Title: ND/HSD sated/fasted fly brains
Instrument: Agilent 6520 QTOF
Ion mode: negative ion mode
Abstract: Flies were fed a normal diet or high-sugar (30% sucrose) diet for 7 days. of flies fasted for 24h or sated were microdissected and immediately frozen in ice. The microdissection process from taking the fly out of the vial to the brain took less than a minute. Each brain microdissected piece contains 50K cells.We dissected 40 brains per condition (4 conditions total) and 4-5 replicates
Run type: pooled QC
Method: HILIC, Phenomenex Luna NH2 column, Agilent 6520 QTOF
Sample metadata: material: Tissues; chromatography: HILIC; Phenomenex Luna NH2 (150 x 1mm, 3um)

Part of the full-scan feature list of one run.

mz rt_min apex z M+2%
254.958 9.83 7.9e2 - -
115.076 9.85 1.7e3 - -
174.955 9.85 1.5e3 - -
177.039 9.87 1.1e3 - -
275.104 9.87 7.6e2 - -
270.880 9.88 9.0e2 - -
194.938 9.90 2.1e3 - -
208.072 9.90 1.4e3 - -
233.045 9.90 1.3e3 - -
288.912 9.92 1.0e3 - -
171.135 9.92 9.4e2 - -
132.936 9.92 8.7e2 - -
483.111 9.92 8.3e2 - -
341.108 9.92 8.2e2 - -
383.119 9.92 7.1e2 - -
173.957 9.93 2.0e3 - -
156.951 9.93 1.0e3 - -
285.046 9.93 9.6e2 - -
336.898 9.93 9.5e2 - -
199.168 9.93 8.2e2 - -
176.928 9.93 7.0e2 - -
286.911 9.95 1.8e3 - -
742.538 9.95 1.0e3 - -
728.557 9.95 1.0e3 1 -
292.888 9.95 9.8e2 - -
134.972 9.95 8.2e2 - -
192.904 9.95 7.0e2 - -
539.138 9.97 1.5e3 - -
261.057 9.97 1.2e3 - -
233.924 9.97 8.4e2 - -
171.138 9.98 1.1e3 - -
138.939 10.03 8.1e2 - -
270.883 10.03 7.7e2 - -
483.117 10.05 1.0e3 - -
234.922 10.07 8.2e2 - -
288.907 10.10 1.2e3 - -
628.176 10.13 1.3e3 - -
181.964 10.13 1.1e3 - -
243.178 10.17 9.5e2 - -
322.041 10.17 8.6e2 - -
335.927 10.17 8.5e2 - -
297.972 10.18 1.6e3 - -
273.000 10.18 1.3e3 - -
177.040 10.18 1.0e3 - -
156.948 10.20 9.7e2 - -
181.968 10.20 8.7e2 - -
274.054 10.20 7.6e2 - -
288.974 10.22 7.0e2 - -
163.999 10.23 1.5e3 - -
375.948 10.23 1.4e3 - -
241.977 10.23 1.2e3 - -
521.032 10.23 8.9e2 - -
499.049 10.23 8.2e2 - -
288.909 10.27 8.0e2 - -
319.953 10.27 7.3e2 - -
691.974 10.28 1.5e3 - -
983.999 10.28 9.5e2 - -
1015.984 10.28 8.1e2 - -
417.998 10.30 9.5e2 - -
261.055 10.30 8.0e2 - -
286.913 10.32 1.4e3 - -
181.964 10.33 9.7e2 - -
322.037 10.33 7.4e2 - -
292.893 10.35 9.7e2 - -
740.522 10.35 7.5e2 - -
233.043 10.37 9.7e2 - -
285.043 10.37 8.3e2 - -
288.906 10.38 1.1e3 - -
890.969 10.42 1.5e3 2 -
283.263 10.43 1.6e3 - -
794.010 10.43 9.6e2 - -
140.031 10.45 7.4e2 - -
890.466 10.47 8.9e2 - -
891.963 10.47 7.1e2 - -
208.070 10.48 1.3e3 - -
261.057 10.50 8.6e2 - -
233.047 10.50 7.5e2 - -
339.033 10.50 7.0e2 - -
876.955 10.52 1.9e3 2 -
174.088 10.52 1.2e3 - -
146.066 10.52 1.1e3 - -
875.946 10.52 1.1e3 2 -
984.006 10.52 8.1e2 - -
131.082 10.53 1.1e3 - -
74.025 10.53 9.1e2 - -
177.039 10.53 9.1e2 - -
228.158 10.58 7.3e2 - -
292.056 10.63 1.8e3 - -
223.010 10.65 9.1e2 - -
357.132 10.67 9.0e2 - -
308.031 10.67 7.2e2 - -
128.037 10.68 2.3e3 - -
314.116 10.68 1.1e3 - -
286.102 10.68 8.5e2 - -
320.026 10.68 7.1e2 - -
174.086 10.70 7.5e2 - -
205.018 10.70 7.0e2 - -
356.983 10.72 7.6e2 - -
203.021 10.73 1.8e3 - -
691.972 10.73 1.0e3 - -
218.994 10.73 9.1e2 - -
329.087 10.75 2.4e3 - -
143.109 10.75 9.6e2 - -
279.006 10.75 8.3e2 - -
263.034 10.77 1.6e3 - -
335.096 10.77 1.0e3 - -
341.012 10.77 8.2e2 - -
343.092 10.77 7.8e2 - -
325.025 10.85 1.0e3 - -
1030.013 10.85 1.0e3 - -
258.920 10.85 9.7e2 - -
726.542 10.85 8.4e2 - -
192.903 10.87 7.6e2 - -
336.898 10.90 8.5e2 - -
121.029 10.90 8.4e2 - -
205.015 10.90 7.4e2 - -
983.997 10.92 9.0e2 - -
992.506 10.92 8.1e2 1 -
286.911 10.93 2.0e3 - -
227.202 10.93 1.3e3 - -
288.907 10.93 1.2e3 - -
339.035 10.93 8.1e2 - -
270.880 10.93 7.4e2 - -
210.922 10.95 1.8e3 - -
249.034 10.95 1.7e3 - -
292.892 10.95 1.2e3 - -
233.923 10.95 1.2e3 - -
339.030 10.95 7.5e2 - -
234.924 10.97 1.0e3 - -
263.034 10.97 9.1e2 - -
665.213 10.98 1.3e3 - -
325.019 11.00 1.1e3 - -
978.991 11.00 7.4e2 - -
132.937 11.02 8.2e2 - -
135.969 11.02 7.3e2 - -
122.967 11.03 1.0e3 - -
1000.924 11.05 1.5e3 - -
978.497 11.05 7.0e2 - -
208.069 11.08 1.3e3 - -
233.046 11.08 1.3e3 - -
172.061 11.10 1.4e3 - -
204.913 11.10 1.4e3 - -
174.955 11.12 1.5e3 - -
134.972 11.15 1.7e3 - -
233.044 11.15 1.3e3 - -
249.040 11.15 1.2e3 - -
161.995 11.15 7.2e2 - -
138.943 11.17 1.5e3 - -
155.946 11.17 1.2e3 - -
312.998 11.17 9.7e2 - -
166.009 11.17 8.6e2 - -
120.039 11.17 7.2e2 - -
176.927 11.18 1.2e3 - -
310.879 11.18 1.2e3 - -
126.016 11.18 1.2e3 - -
158.952 11.18 1.0e3 - -
231.981 11.18 9.4e2 - -
231.058 11.18 8.1e2 - -
272.086 11.18 7.5e2 - -
257.045 11.20 1.4e3 - -
378.968 11.20 1.3e3 - -
193.054 11.20 1.2e3 - -
254.908 11.20 1.2e3 - -
216.922 11.20 9.1e2 - -
156.954 11.22 2.3e3 - -
122.968 11.22 2.2e3 - -
98.952 11.22 1.6e3 - -
273.007 11.22 1.5e3 - -
350.867 11.22 1.1e3 - -
336.905 11.22 9.7e2 - -
104.035 11.22 9.4e2 - -
162.960 11.22 7.7e2 - -
244.908 11.22 7.4e2 - -
344.864 11.22 7.3e2 - -
230.925 11.23 1.3e3 - -
286.901 11.23 1.1e3 - -
336.960 11.23 9.8e2 - -
418.961 11.23 7.8e2 - -
271.972 11.23 7.3e2 - -
400.868 11.25 1.9e3 - -
249.043 11.25 1.0e3 - -
352.860 11.27 2.1e3 - -
612.794 11.27 9.2e2 - -
456.840 11.27 9.1e2 - -
227.065 11.28 1.7e3 - -
540.826 11.28 8.9e2 - -
238.960 11.30 1.2e3 - -
434.856 11.30 1.0e3 - -
380.928 11.30 7.9e2 - -
428.849 11.30 7.4e2 - -
302.948 11.32 1.4e3 - -
386.936 11.32 1.1e3 - -
238.957 11.32 1.0e3 - -
534.815 11.32 9.5e2 - -
328.893 11.32 9.0e2 - -
512.833 11.32 8.3e2 - -
824.723 11.32 8.1e2 - -
208.070 11.32 7.2e2 - -
376.907 11.33 1.6e3 - -
180.953 11.33 1.2e3 - -
